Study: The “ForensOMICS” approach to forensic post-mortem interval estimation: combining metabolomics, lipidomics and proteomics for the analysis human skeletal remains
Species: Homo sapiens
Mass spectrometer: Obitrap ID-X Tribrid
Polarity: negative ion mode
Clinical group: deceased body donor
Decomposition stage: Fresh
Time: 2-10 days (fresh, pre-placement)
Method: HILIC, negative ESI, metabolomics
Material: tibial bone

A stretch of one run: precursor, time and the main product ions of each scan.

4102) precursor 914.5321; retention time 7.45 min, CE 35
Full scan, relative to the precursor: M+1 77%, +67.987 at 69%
112.985(68)
149.854(50)
220.978(60)
279.968(60)
331.814(63)
410.211(81)
425.770(70)
750.283(71)
813.186(75)
868.606(100)

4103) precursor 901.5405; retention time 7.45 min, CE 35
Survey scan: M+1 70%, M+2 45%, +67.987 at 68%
102.956(100)
132.007(35)
135.158(35)
148.043(38)
177.986(53)
183.096(45)
239.220(50)
329.763(49)
438.906(52)
715.574(87)

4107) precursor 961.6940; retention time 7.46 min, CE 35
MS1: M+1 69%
101.058(44)
107.907(58)
230.056(95)
309.130(94)
334.832(85)
343.895(100)
457.765(90)

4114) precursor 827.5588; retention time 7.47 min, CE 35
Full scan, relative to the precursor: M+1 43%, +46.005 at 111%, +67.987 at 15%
96.959(100)
96.962(14)
96.969(30)
245.945(19)
254.791(19)
365.900(18)
584.015(21)
694.012(20)
767.602(22)
827.561(64)

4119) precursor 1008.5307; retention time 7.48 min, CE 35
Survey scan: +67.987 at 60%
112.985(58)
118.877(53)
243.103(74)
298.063(79)
300.368(75)
352.712(80)
484.353(81)
498.068(88)
504.243(76)
868.117(100)

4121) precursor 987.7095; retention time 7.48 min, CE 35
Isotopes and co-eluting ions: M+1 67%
132.896(15)
141.915(14)
145.991(15)
212.190(16)
279.231(100)
293.210(43)
295.227(21)
432.852(21)
884.003(22)
941.671(23)

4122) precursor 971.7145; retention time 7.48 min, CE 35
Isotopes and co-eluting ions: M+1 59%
153.089(69)
255.812(100)
452.829(92)
563.117(88)
643.567(87)
717.944(92)

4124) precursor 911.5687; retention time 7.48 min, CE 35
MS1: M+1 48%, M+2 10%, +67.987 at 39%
112.985(100)
180.972(22)
333.116(7)
338.093(7)
346.197(7)
385.029(7)
443.329(7)
443.855(6)
451.658(6)
715.574(69)

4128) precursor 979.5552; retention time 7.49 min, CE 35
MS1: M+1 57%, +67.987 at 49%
112.985(100)
195.000(17)
222.099(26)
248.959(33)
317.673(23)
410.679(20)
459.053(25)
663.811(23)
769.369(24)
950.129(24)

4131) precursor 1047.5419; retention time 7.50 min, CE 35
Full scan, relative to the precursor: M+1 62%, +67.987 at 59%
106.037(33)
112.985(100)
209.053(38)
248.959(66)
286.113(42)
397.727(42)
737.187(43)
766.530(46)
797.570(45)
906.888(43)

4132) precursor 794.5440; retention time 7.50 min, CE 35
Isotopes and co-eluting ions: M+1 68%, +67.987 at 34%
255.232(39)
281.247(73)
444.472(22)
465.658(20)
481.852(22)
498.253(20)
744.552(100)
748.580(30)
749.808(20)
762.829(21)

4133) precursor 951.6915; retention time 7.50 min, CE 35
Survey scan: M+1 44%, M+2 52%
130.108(8)
172.119(8)
182.208(8)
188.875(7)
296.885(11)
323.309(10)
785.611(11)
951.692(100)

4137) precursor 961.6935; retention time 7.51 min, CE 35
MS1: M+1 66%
119.130(55)
122.006(48)
433.123(78)
433.448(82)
434.516(83)
435.347(92)
859.644(100)
884.470(88)

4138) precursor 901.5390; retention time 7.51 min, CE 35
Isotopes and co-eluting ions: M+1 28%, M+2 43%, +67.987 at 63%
102.956(41)
104.079(26)
173.994(39)
182.010(38)
191.003(54)
208.879(41)
250.780(44)
592.183(50)
715.573(100)

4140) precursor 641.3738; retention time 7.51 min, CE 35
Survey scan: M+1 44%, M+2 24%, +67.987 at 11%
110.923(22)
285.323(22)
378.069(22)
463.273(28)
465.272(100)
471.810(20)
507.317(61)
513.365(20)
597.367(96)
599.927(22)

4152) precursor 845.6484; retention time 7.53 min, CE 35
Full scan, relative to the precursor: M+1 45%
216.214(93)
260.100(86)
266.867(78)
319.759(90)
359.272(93)
421.439(100)
583.417(99)
679.812(95)
787.628(97)

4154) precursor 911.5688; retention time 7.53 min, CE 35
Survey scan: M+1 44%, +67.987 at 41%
112.985(100)
180.971(22)
261.316(20)
318.374(21)
528.157(21)
612.608(23)
638.281(21)
660.308(22)
715.573(67)
896.177(22)

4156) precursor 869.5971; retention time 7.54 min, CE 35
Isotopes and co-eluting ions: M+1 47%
105.900(36)
112.985(100)
150.817(40)
226.993(45)
287.153(55)
350.748(59)
456.343(57)
680.653(57)
702.981(49)
748.272(52)

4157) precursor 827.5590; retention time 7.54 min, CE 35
168.042(14)
767.603(100)

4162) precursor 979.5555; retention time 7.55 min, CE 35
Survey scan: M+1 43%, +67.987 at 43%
112.985(100)
224.240(66)
286.118(72)
293.026(66)
532.598(71)
646.999(78)
713.050(82)
713.126(81)
824.363(72)
958.834(70)

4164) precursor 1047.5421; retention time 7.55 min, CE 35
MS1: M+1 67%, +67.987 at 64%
128.968(77)
137.052(65)
158.070(90)
208.055(93)
233.178(89)
297.250(89)
301.998(90)
650.914(100)

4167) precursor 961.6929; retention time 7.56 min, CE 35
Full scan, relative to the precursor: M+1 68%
118.955(72)
241.983(83)
251.006(81)
300.695(94)
411.399(94)
447.190(99)
489.120(80)
508.046(94)
521.936(100)
555.005(90)

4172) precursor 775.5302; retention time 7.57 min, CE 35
168.042(15)
715.573(100)

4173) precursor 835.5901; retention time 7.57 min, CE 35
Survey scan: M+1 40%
190.914(7)
214.969(7)
267.246(7)
281.321(7)
320.830(6)
365.947(8)
466.998(9)
583.360(9)
699.558(100)
789.606(46)

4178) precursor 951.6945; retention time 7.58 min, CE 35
105.141(12)
114.978(12)
140.944(18)
150.875(18)
165.166(20)
332.981(21)
424.763(21)
485.259(22)
637.820(24)
951.693(100)

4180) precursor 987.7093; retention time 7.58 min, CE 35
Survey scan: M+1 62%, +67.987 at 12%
150.951(36)
281.247(100)
293.210(62)
333.369(36)
482.496(37)
526.109(34)
634.068(39)
717.175(35)
886.410(35)
979.458(47)

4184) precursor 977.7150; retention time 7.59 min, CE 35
103.889(10)
110.904(14)
281.246(24)
299.784(16)
353.029(14)
397.331(13)
472.450(16)
489.086(15)
773.058(14)
977.707(100)

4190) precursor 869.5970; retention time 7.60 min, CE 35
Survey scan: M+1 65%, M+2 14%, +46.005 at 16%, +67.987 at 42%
112.985(100)
139.036(25)
139.054(27)
160.823(33)
191.014(33)
213.968(36)
389.390(36)
390.717(37)
628.003(44)
741.592(91)

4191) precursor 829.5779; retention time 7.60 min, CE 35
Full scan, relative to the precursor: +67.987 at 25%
125.096(22)
149.183(7)
168.042(20)
200.244(10)
253.216(16)
547.359(13)
761.587(17)
769.611(100)
829.580(58)

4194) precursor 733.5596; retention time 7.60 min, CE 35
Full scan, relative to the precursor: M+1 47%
113.024(100)
281.247(43)
465.284(19)
469.314(52)
555.337(32)
597.378(18)
627.518(35)
687.432(61)
687.577(33)
733.559(61)
